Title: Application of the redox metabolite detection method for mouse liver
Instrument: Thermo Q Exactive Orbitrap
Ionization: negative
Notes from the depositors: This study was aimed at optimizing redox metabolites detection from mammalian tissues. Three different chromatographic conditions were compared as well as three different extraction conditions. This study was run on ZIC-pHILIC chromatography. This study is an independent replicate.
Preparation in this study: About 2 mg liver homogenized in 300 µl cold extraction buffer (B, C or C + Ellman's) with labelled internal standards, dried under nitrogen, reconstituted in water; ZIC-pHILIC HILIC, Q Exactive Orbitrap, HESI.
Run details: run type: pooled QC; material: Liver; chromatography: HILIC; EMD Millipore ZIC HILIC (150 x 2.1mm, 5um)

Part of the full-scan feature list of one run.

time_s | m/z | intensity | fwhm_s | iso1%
482 | 246.898 | 3.3e4 | 8 | -
482 | 316.982 | 2.1e4 | 11 | -
482 | 245.114 | 2.1e4 | 10 | -
482 | 139.077 | 2.0e4 | 33 | -
482 | 173.093 | 1.8e4 | 14 | -
482 | 310.903 | 1.7e4 | 6 | -
484 | 96.977 | 8.8e4 | 6 | -
484 | 157.012 | 8.5e4 | 18 | -
484 | 180.926 | 3.3e4 | 26 | -
484 | 298.047 | 3.1e4 | 9 | -
484 | 405.097 | 2.2e4 | 17 | -
484 | 90.028 | 2.0e4 | 11 | -
484 | 137.941 | 1.7e4 | 6 | -
485 | 327.057 | 4.5e4 | 14 | -
485 | 197.005 | 5.7e4 | 17 | -
485 | 334.992 | 3.7e4 | 17 | -
485 | 96.985 | 3.2e4 | 71 | -
485 | 233.191 | 2.3e4 | 29 | -
485 | 123.045 | 2.2e4 | 12 | -
485 | 267.025 | 2.1e4 | 11 | -
485 | 308.995 | 1.6e4 | 9 | -
486 | 302.969 | 2.6e4 | 15 | -
487 | 262.976 | 5.8e4 | 18 | -
487 | 183.968 | 2.5e4 | 62 | -
487 | 198.990 | 2.5e4 | 21 | -
487 | 97.004 | 2.2e4 | 17 | -
487 | 291.160 | 1.8e4 | 15 | -
487 | 108.046 | 1.8e4 | 20 | -
487 | 352.895 | 1.7e4 | 5 | -
487 | 106.996 | 1.7e4 | 8 | -
487 | 206.163 | 1.6e4 | 17 | -
487 | 166.015 | 1.5e4 | 6 | -
488 | 546.958 | 3.7e4 | 11 | -
488 | 169.992 | 9.0e4 | 8 | 21
488 | 146.966 | 6.8e4 | 6 | -
488 | 105.989 | 6.3e4 | 6 | -
488 | 416.948 | 5.8e4 | 3 | -
488 | 152.989 | 5.6e4 | 6 | -
488 | 426.938 | 5.4e4 | 3 | -
488 | 364.992 | 5.3e4 | 3 | -
488 | 260.993 | 3.5e4 | 5 | -
488 | 196.011 | 3.0e4 | 45 | -
488 | 125.900 | 2.9e4 | 9 | -
488 | 149.995 | 2.1e4 | 21 | -
488 | 275.013 | 1.9e4 | 6 | -
488 | 140.035 | 1.9e4 | 18 | -
488 | 236.106 | 1.7e4 | 6 | -
488 | 362.994 | 1.7e4 | 11 | -
488 | 317.995 | 1.6e4 | 9 | -
490 | 119.035 | 1.7e4 | 9 | -
490 | 141.019 | 1.6e4 | 12 | -
491 | 157.037 | 7.7e4 | 18 | -
491 | 244.906 | 5.0e4 | 33 | -
491 | 285.536 | 4.2e4 | 12 | -
491 | 173.118 | 1.9e4 | 18 | -
491 | 213.150 | 1.8e4 | 9 | -
493 | 573.084 | 2.6e4 | 14 | -
493 | 182.010 | 2.3e4 | 33 | -
493 | 94.977 | 1.8e4 | 11 | -
493 | 440.861 | 1.7e4 | 10 | -
493 | 130.051 | 1.7e4 | 6 | -
493 | 238.128 | 1.6e4 | 6 | -
493 | 616.047 | 1.6e4 | 8 | -
494 | 184.968 | 5.2e4 | 139 | -
494 | 140.966 | 3.6e4 | 35 | -
494 | 594.063 | 2.4e4 | 14 | -
494 | 268.924 | 2.3e4 | 9 | -
494 | 138.942 | 2.3e4 | 33 | -
494 | 315.058 | 1.8e4 | 11 | -
494 | 197.958 | 1.6e4 | 15 | -
494 | 114.056 | 1.6e4 | 11 | -
494 | 153.056 | 1.6e4 | 9 | -
494 | 292.192 | 1.5e4 | 5 | -
494 | 152.981 | 1.5e4 | 6 | -
496 | 257.981 | 9.6e4 | 3 | -
496 | 306.986 | 8.8e4 | 4 | -
496 | 93.019 | 4.1e4 | 23 | -
496 | 297.883 | 3.3e4 | 29 | -
496 | 364.992 | 2.4e4 | 6 | -
496 | 437.026 | 2.2e4 | 12 | -
496 | 344.854 | 2.1e4 | 8 | -
496 | 167.108 | 1.8e4 | 12 | -
496 | 206.047 | 1.6e4 | 29 | -
496 | 77.970 | 1.6e4 | 9 | -
497 | 394.851 | 2.3e4 | 17 | -
497 | 125.097 | 2.3e4 | 36 | -
497 | 327.181 | 2.0e4 | 18 | -
497 | 425.569 | 1.7e4 | 9 | -
497 | 191.108 | 1.7e4 | 9 | -
497 | 235.134 | 1.7e4 | 5 | -
499 | 74.994 | 3.6e4 | 101 | -
499 | 350.871 | 2.3e4 | 15 | -
499 | 197.155 | 1.8e4 | 24 | -
499 | 166.051 | 1.5e4 | 11 | -
500 | 246.930 | 4.4e4 | 26 | -
500 | 181.072 | 7.4e4 | 20 | -
500 | 180.958 | 5.8e4 | 32 | -
500 | 174.041 | 4.1e4 | 23 | -
500 | 249.171 | 2.7e4 | 16 | -
500 | 167.038 | 2.1e4 | 15 | -
500 | 86.025 | 2.0e4 | 14 | -
500 | 201.077 | 2.0e4 | 14 | -
500 | 256.890 | 1.7e4 | 9 | -
500 | 113.097 | 1.7e4 | 6 | -
500 | 346.878 | 1.5e4 | 9 | -
501 | 262.908 | 6.7e4 | 29 | -
501 | 310.878 | 3.3e4 | 32 | -
501 | 434.843 | 1.6e4 | 23 | -
502 | 96.977 | 9.1e4 | 6 | -
502 | 320.093 | 4.1e4 | 11 | -
502 | 238.889 | 2.7e4 | 3 | -
502 | 126.092 | 1.8e4 | 14 | -
502 | 213.150 | 1.6e4 | 17 | -
502 | 80.012 | 1.5e4 | 8 | -
503 | 111.009 | 7.4e4 | 9 | -
503 | 236.005 | 6.1e4 | 27 | -
503 | 130.023 | 2.2e4 | 8 | -
503 | 164.955 | 1.8e4 | 20 | -
503 | 306.898 | 1.7e4 | 13 | -
503 | 233.924 | 1.5e4 | 5 | -
504 | 306.985 | 4.5e4 | 4 | -
504 | 257.981 | 3.1e4 | 4 | -
505 | 328.880 | 6.1e4 | 24 | -
505 | 207.012 | 2.0e4 | 6 | -
505 | 94.030 | 1.6e4 | 18 | -
505 | 244.985 | 1.6e4 | 8 | -
506 | 236.105 | 1.5e4 | 3 | -
508 | 295.885 | 3.7e4 | 29 | -
508 | 123.009 | 2.4e4 | 36 | -
508 | 376.137 | 2.2e4 | 11 | -
508 | 324.915 | 1.9e4 | 10 | -
508 | 253.145 | 1.8e4 | 5 | -
508 | 105.989 | 1.5e4 | 14 | -
508 | 169.135 | 1.5e4 | 8 | -
509 | 328.926 | 2.2e4 | 7 | -
509 | 142.051 | 1.7e4 | 39 | -
509 | 183.139 | 1.7e4 | 11 | -
509 | 137.987 | 1.6e4 | 20 | -
509 | 209.030 | 1.5e4 | 8 | -
509 | 173.118 | 1.5e4 | 8 | -
511 | 211.134 | 2.5e4 | 35 | -
511 | 153.056 | 2.0e4 | 12 | -
511 | 250.948 | 1.8e4 | 15 | -
511 | 223.077 | 1.8e4 | 20 | -
511 | 315.058 | 1.6e4 | 6 | -
512 | 306.985 | 5.1e4 | 3 | -
512 | 218.950 | 3.8e4 | 24 | -
512 | 141.980 | 3.0e4 | 21 | -
512 | 265.164 | 2.6e4 | 8 | -
512 | 133.066 | 2.2e4 | 36 | -
512 | 114.936 | 1.9e4 | 24 | -
512 | 258.943 | 1.9e4 | 20 | -
512 | 239.129 | 1.6e4 | 3 | -
514 | 93.019 | 4.4e4 | 29 | -
514 | 152.035 | 2.7e4 | 178 | -
514 | 221.118 | 1.8e4 | 23 | -
514 | 269.212 | 1.8e4 | 15 | -
514 | 257.239 | 1.7e4 | 5 | -
514 | 235.134 | 1.6e4 | 5 | -
515 | 308.099 | 3.2e4 | 14 | -
515 | 165.997 | 1.6e4 | 15 | -
515 | 141.019 | 1.5e4 | 12 | -
517 | 111.009 | 8.3e4 | 6 | -
517 | 83.014 | 3.6e4 | 20 | -
517 | 116.035 | 3.0e4 | 18 | -
517 | 154.015 | 2.9e4 | 47 | -
517 | 125.061 | 2.6e4 | 20 | -
517 | 139.077 | 2.2e4 | 21 | -
517 | 252.926 | 2.0e4 | 11 | -
517 | 145.087 | 1.9e4 | 15 | -
517 | 299.036 | 1.8e4 | 5 | -
517 | 149.061 | 1.8e4 | 23 | -
518 | 257.026 | 2.5e4 | 14 | -
518 | 337.206 | 2.2e4 | 15 | -
518 | 212.075 | 2.1e4 | 30 | -
518 | 201.113 | 2.1e4 | 11 | -
518 | 413.092 | 1.9e4 | 9 | -
518 | 206.163 | 1.6e4 | 14 | -
520 | 382.104 | 5.3e4 | 9 | -
520 | 225.186 | 3.3e4 | 15 | -
520 | 207.012 | 2.5e4 | 17 | -
520 | 199.134 | 2.3e4 | 15 | -
520 | 473.240 | 2.1e4 | 14 | -
520 | 141.056 | 2.1e4 | 14 | -
520 | 107.934 | 2.0e4 | 26 | -
520 | 502.981 | 2.0e4 | 5 | -
520 | 207.139 | 1.9e4 | 8 | -
520 | 505.248 | 1.7e4 | 8 | -
520 | 162.093 | 1.6e4 | 6 | -
520 | 321.211 | 1.5e4 | 9 | -
520 | 149.995 | 1.5e4 | 14 | -
520 | 191.067 | 1.5e4 | 6 | -
521 | 298.115 | 7.2e4 | 12 | -
521 | 111.009 | 8.8e4 | 5 | -
521 | 361.007 | 5.3e4 | 15 | -
521 | 299.025 | 5.0e4 | 14 | -
521 | 439.149 | 4.9e4 | 12 | -
521 | 282.034 | 4.2e4 | 20 | -
521 | 180.060 | 3.7e4 | 15 | -
521 | 307.084 | 3.7e4 | 21 | -
521 | 360.011 | 1.7e4 | 11 | -
521 | 119.050 | 1.7e4 | 14 | -
521 | 189.077 | 1.6e4 | 6 | -
521 | 282.009 | 1.6e4 | 7 | -
521 | 395.013 | 1.6e4 | 15 | -
521 | 183.139 | 1.5e4 | 14 | -
521 | 375.024 | 1.5e4 | 21 | -
523 | 177.041 | 8.9e4 | 17 | -
523 | 359.120 | 8.6e4 | 17 | -
523 | 153.017 | 7.3e4 | 26 | -
523 | 353.073 | 4.9e4 | 21 | -
523 | 206.031 | 3.4e4 | 12 | -
523 | 163.073 | 2.6e4 | 14 | -
523 | 453.989 | 2.4e4 | 17 | -
523 | 236.174 | 1.7e4 | 17 | -
523 | 247.063 | 1.5e4 | 20 | -
523 | 224.028 | 1.5e4 | 15 | -
524 | 334.126 | 4.6e4 | 10 | -
524 | 353.090 | 1.5e4 | 9 | -
524 | 306.985 | 8.6e4 | 3 | -
524 | 195.060 | 7.5e4 | 15 | -
524 | 232.925 | 6.8e4 | 5 | -
524 | 331.555 | 6.8e4 | 14 | -
524 | 312.172 | 6.5e4 | 9 | -
524 | 257.981 | 6.1e4 | 3 | -
524 | 547.168 | 5.7e4 | 11 | 26
524 | 287.010 | 5.1e4 | 3 | -
524 | 340.204 | 5.1e4 | 11 | -
524 | 309.174 | 4.9e4 | 16 | -
524 | 416.948 | 4.8e4 | 5 | -
524 | 239.140 | 4.5e4 | 19 | -
524 | 149.046 | 4.0e4 | 24 | -
524 | 463.094 | 4.0e4 | 13 | -
524 | 294.135 | 3.6e4 | 15 | -
524 | 353.201 | 3.5e4 | 12 | -
524 | 391.001 | 3.5e4 | 15 | -
524 | 170.997 | 3.5e4 | 15 | -
524 | 387.079 | 2.9e4 | 14 | -
524 | 174.955 | 2.8e4 | 41 | -
524 | 369.029 | 2.8e4 | 11 | -
524 | 131.071 | 2.7e4 | 26 | -
524 | 159.103 | 2.7e4 | 38 | -
524 | 280.029 | 2.6e4 | 17 | -
524 | 146.961 | 2.5e4 | 24 | -
524 | 167.038 | 2.4e4 | 15 | -
524 | 84.991 | 2.3e4 | 26 | -
524 | 137.987 | 1.9e4 | 12 | -
524 | 381.232 | 1.6e4 | 5 | -
524 | 227.992 | 1.6e4 | 9 | -
524 | 126.020 | 1.6e4 | 14 | -
524 | 373.083 | 1.6e4 | 9 | -
524 | 238.128 | 1.5e4 | 15 | -
524 | 546.172 | 1.5e4 | 9 | -
526 | 176.044 | 7.1e4 | 14 | -
526 | 205.053 | 3.2e4 | 30 | -
526 | 686.103 | 3.1e4 | 12 | 40
526 | 166.044 | 2.8e4 | 24 | -
526 | 417.188 | 2.7e4 | 12 | -
526 | 199.098 | 2.5e4 | 62 | -
526 | 729.100 | 2.2e4 | 12 | -
526 | 430.994 | 1.9e4 | 11 | -
526 | 181.029 | 1.8e4 | 8 | -
526 | 464.991 | 1.8e4 | 12 | -
526 | 163.077 | 1.7e4 | 12 | -
527 | 310.102 | 2.8e4 | 11 | -
527 | 141.017 | 8.4e4 | 24 | -
527 | 665.122 | 3.9e4 | 14 | 30
527 | 187.061 | 2.8e4 | 26 | -
527 | 151.527 | 2.2e4 | 8 | -
527 | 167.108 | 1.8e4 | 6 | -
527 | 86.025 | 1.7e4 | 17 | -
527 | 251.165 | 1.7e4 | 11 | -
527 | 326.043 | 1.5e4 | 14 | -
529 | 372.067 | 1.5e4 | 5 | -
529 | 397.018 | 8.1e4 | 18 | -
529 | 297.883 | 3.6e4 | 6 | -
529 | 183.103 | 3.5e4 | 11 | -
529 | 125.900 | 3.2e4 | 11 | -
529 | 369.019 | 2.6e4 | 18 | -
529 | 118.966 | 2.2e4 | 23 | -
529 | 255.019 | 2.1e4 | 3 | -
529 | 393.065 | 2.0e4 | 4 | -
529 | 126.093 | 1.9e4 | 6 | -
529 | 166.015 | 1.7e4 | 8 | -
530 | 306.985 | 7.9e4 | 3 | -
530 | 257.982 | 5.3e4 | 3 | -
530 | 416.947 | 2.9e4 | 4 | -
530 | 98.025 | 6.2e4 | 311 | -
530 | 125.024 | 4.3e4 | 30 | -
530 | 86.000 | 3.9e4 | 8 | -
530 | 114.028 | 3.7e4 | 36 | -
530 | 130.051 | 3.5e4 | 18 | -
530 | 107.050 | 3.1e4 | 145 | -
530 | 160.062 | 2.5e4 | 8 | -
530 | 260.002 | 2.2e4 | 5 | -
530 | 127.002 | 2.1e4 | 26 | -
530 | 211.134 | 2.1e4 | 6 | -
530 | 352.077 | 2.1e4 | 9 | -
530 | 233.191 | 2.1e4 | 8 | -
530 | 209.030 | 2.0e4 | 9 | -
530 | 313.061 | 1.9e4 | 9 | -
530 | 685.137 | 1.7e4 | 18 | -
530 | 298.156 | 1.6e4 | 6 | -
530 | 257.240 | 1.6e4 | 18 | -
530 | 291.160 | 1.6e4 | 12 | -
532 | 551.068 | 4.1e4 | 11 | -
532 | 123.056 | 2.9e4 | 12 | -
532 | 304.070 | 1.7e4 | 5 | -
532 | 347.026 | 1.7e4 | 12 | -
532 | 383.997 | 1.7e4 | 7 | -
532 | 355.980 | 1.6e4 | 6 | -
532 | 305.065 | 1.6e4 | 11 | -
533 | 333.077 | 4.6e4 | 33 | -
533 | 276.992 | 3.9e4 | 9 | -
533 | 223.134 | 3.3e4 | 5 | -
533 | 142.051 | 2.8e4 | 8 | -
533 | 410.986 | 2.7e4 | 8 | -
533 | 378.073 | 2.5e4 | 6 | -
533 | 262.153 | 2.0e4 | 8 | -
533 | 698.067 | 1.5e4 | 6 | -
535 | 304.061 | 8.0e4 | 27 | -
535 | 269.028 | 2.6e4 | 12 | -
535 | 529.086 | 6.4e4 | 11 | 28
535 | 162.958 | 4.1e4 | 14 | -
535 | 356.976 | 3.9e4 | 12 | -
535 | 500.051 | 3.5e4 | 10 | -
535 | 105.056 | 2.2e4 | 6 | -
535 | 390.959 | 2.2e4 | 6 | -
535 | 372.087 | 2.1e4 | 11 | -
535 | 381.026 | 2.0e4 | 9 | -
535 | 395.009 | 1.9e4 | 8 | -
535 | 139.077 | 1.8e4 | 8 | -
535 | 417.003 | 1.6e4 | 5 | -
535 | 371.024 | 1.6e4 | 8 | -
535 | 257.015 | 1.5e4 | 8 | -
535 | 366.040 | 1.5e4 | 3 | -
536 | 83.014 | 7.6e4 | 20 | -
536 | 190.036 | 7.5e4 | 26 | -
536 | 133.087 | 7.2e4 | 846 | -
536 | 571.054 | 6.4e4 | 14 | -
536 | 238.021 | 3.0e4 | 9 | -
536 | 479.072 | 1.7e4 | 6 | -
536 | 251.166 | 1.7e4 | 7 | -
536 | 247.171 | 1.6e4 | 6 | -
538 | 125.018 | 7.3e4 | 18 | -
538 | 368.038 | 6.7e4 | 21 | -
538 | 278.002 | 6.7e4 | 12 | -
538 | 95.014 | 6.1e4 | 39 | -
538 | 72.993 | 5.1e4 | 27 | -
538 | 209.031 | 5.1e4 | 21 | -
538 | 381.111 | 4.9e4 | 10 | -
538 | 223.134 | 3.8e4 | 6 | -
538 | 393.049 | 3.5e4 | 12 | -
538 | 678.139 | 3.3e4 | 12 | -
538 | 263.958 | 2.8e4 | 4 | -
538 | 502.220 | 2.3e4 | 9 | -
538 | 225.187 | 2.3e4 | 4 | -
538 | 149.061 | 2.2e4 | 9 | -
538 | 494.056 | 2.0e4 | 4 | -
538 | 424.034 | 2.0e4 | 10 | -
538 | 536.009 | 1.8e4 | 6 | -
538 | 244.986 | 1.8e4 | 6 | -
538 | 530.072 | 1.6e4 | 4 | -
539 | 161.009 | 5.7e4 | 99 | -
539 | 93.019 | 3.9e4 | 10 | -
539 | 149.046 | 3.2e4 | 6 | -
539 | 691.071 | 2.9e4 | 16 | -
539 | 249.171 | 2.7e4 | 7 | -
539 | 469.212 | 2.5e4 | 15 | -
539 | 236.174 | 2.0e4 | 4 | -
539 | 257.240 | 1.8e4 | 4 | -
539 | 549.058 | 1.6e4 | 4 | -
541 | 478.069 | 8.4e4 | 27 | -
541 | 441.181 | 6.9e4 | 18 | -
541 | 501.217 | 5.7e4 | 13 | -
541 | 228.997 | 4.7e4 | 12 | -
541 | 432.128 | 4.0e4 | 12 | -
541 | 618.070 | 3.9e4 | 11 | -
541 | 693.123 | 2.9e4 | 9 | -
541 | 389.003 | 2.6e4 | 4 | -
541 | 280.207 | 2.4e4 | 4 | -
541 | 322.009 | 2.3e4 | 9 | -
541 | 324.027 | 2.0e4 | 4 | -
542 | 515.232 | 3.5e4 | 15 | -
542 | 379.069 | 9.5e4 | 15 | -
542 | 353.063 | 9.2e4 | 15 | -
542 | 372.032 | 8.0e4 | 13 | -
542 | 257.982 | 7.0e4 | 4 | -
542 | 79.957 | 6.6e4 | 9 | -
542 | 570.999 | 6.6e4 | 5 | -
542 | 155.108 | 6.3e4 | 450 | -
542 | 256.096 | 5.8e4 | 14 | -
542 | 277.944 | 4.3e4 | 12 | -
542 | 100.041 | 3.8e4 | 10 | -
542 | 389.014 | 3.5e4 | 16 | -
542 | 173.082 | 3.5e4 | 6 | -
542 | 153.092 | 3.4e4 | 9 | -
542 | 157.014 | 3.2e4 | 9 | -
542 | 96.009 | 3.1e4 | 20 | -
542 | 109.041 | 2.9e4 | 51 | -
